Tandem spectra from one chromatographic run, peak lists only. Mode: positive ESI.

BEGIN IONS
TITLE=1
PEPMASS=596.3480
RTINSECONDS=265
343.1639 47
344.1701 100
345.1725 49
346.1779 9
468.2498 15
469.2524 21
470.2615 10
471.2621 3
593.3288 16
594.3325 11
END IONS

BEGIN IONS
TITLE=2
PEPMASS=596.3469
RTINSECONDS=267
343.1622 50
344.1690 100
345.1723 49
346.1757 9
468.2445 11
469.2558 15
470.2624 22
471.2627 6
593.3254 15
594.3311 12
END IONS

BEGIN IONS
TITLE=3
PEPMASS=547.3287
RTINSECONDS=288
140.0722 8
187.0821 6
261.1061 6
283.1492 7
299.1702 100
300.1800 31
309.1667 6
328.1714 6
422.2290 9
423.2552 10
END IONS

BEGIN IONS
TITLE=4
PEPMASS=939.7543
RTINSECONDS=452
211.0655 3
263.1289 3
265.1091 3
341.1979 3
345.2393 7
357.2325 8
375.2466 3
639.4890 100
640.4910 32
641.4907 11
END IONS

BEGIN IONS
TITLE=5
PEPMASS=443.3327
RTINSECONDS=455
136.0848 6
147.0806 7
159.1113 6
164.0814 9
165.0928 18
179.0705 8
197.0779 8
205.1935 6
237.1490 8
443.3286 100
END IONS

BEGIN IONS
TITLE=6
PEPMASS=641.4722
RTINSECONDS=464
196.0704 10
209.0795 16
223.0946 10
271.1129 9
321.2303 10
340.1465 11
341.1461 18
343.2178 100
344.2279 18
353.1460 10
END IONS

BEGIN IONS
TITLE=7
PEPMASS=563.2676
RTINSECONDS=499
181.0877 7
193.0820 7
235.1234 7
307.1565 9
317.0641 7
326.1598 7
391.1702 7
560.2982 8
561.3981 11
563.2603 100
END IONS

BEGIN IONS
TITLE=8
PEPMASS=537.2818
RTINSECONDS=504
123.0427 9
179.0673 8
191.0683 9
437.2680 17
449.2260 10
508.2564 12
509.2904 61
510.2835 16
522.2612 20
537.2839 100
END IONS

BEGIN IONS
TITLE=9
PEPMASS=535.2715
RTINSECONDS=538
137.0571 6
195.0966 4
207.0960 5
433.1931 4
435.2480 16
447.2118 8
463.2766 4
507.2768 11
508.2678 4
535.2718 100
END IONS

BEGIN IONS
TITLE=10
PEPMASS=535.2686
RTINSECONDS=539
137.0624 3
181.0844 5
265.1401 4
433.2026 3
435.2503 5
447.2118 5
506.2280 4
507.2723 13
508.2709 3
535.2694 100
END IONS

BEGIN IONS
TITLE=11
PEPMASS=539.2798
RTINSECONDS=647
195.0975 12
209.0776 16
223.0939 12
237.1078 12
253.1037 12
265.1425 11
267.1166 11
282.2791 100
283.2813 20
299.3038 9
END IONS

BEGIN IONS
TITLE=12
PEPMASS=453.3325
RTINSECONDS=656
123.0436 9
163.0747 12
181.0826 8
187.0357 100
193.0823 10
194.0929 12
210.0742 8
237.1072 9
239.0907 9
267.1140 13
END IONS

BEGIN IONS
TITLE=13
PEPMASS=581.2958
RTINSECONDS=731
123.0415 100
137.0578 59
181.0817 52
193.0812 57
195.0983 39
209.0757 75
223.0919 40
237.1069 44
295.1499 62
329.1513 41
END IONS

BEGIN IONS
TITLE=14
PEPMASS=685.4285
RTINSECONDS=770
193.0787 13
195.0973 8
207.0955 7
209.0727 8
211.0886 9
237.1090 8
323.1404 7
329.1535 8
435.1832 6
685.4259 100
END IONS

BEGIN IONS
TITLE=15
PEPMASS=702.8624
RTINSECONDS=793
90.9787 8
158.9654 22
226.9530 100
227.9535 5
270.9821 7
294.9416 9
362.9247 38
363.9298 7
430.9143 25
570.3610 6
END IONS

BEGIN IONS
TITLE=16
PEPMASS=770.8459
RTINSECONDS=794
137.0554 6
219.9185 4
226.9490 100
227.9551 4
294.9265 14
294.9587 4
362.9218 25
430.9106 21
431.9174 4
432.8994 5
END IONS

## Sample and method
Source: Mus musculus
Mass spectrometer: maXis
Preparation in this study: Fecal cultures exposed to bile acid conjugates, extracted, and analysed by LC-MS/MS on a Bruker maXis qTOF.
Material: feces
Treatment: none (unexposed fecal sample)
Method: LC-MS maXis
Dataset: Fecul Cultures with Microbially Conjugated Bile Acids
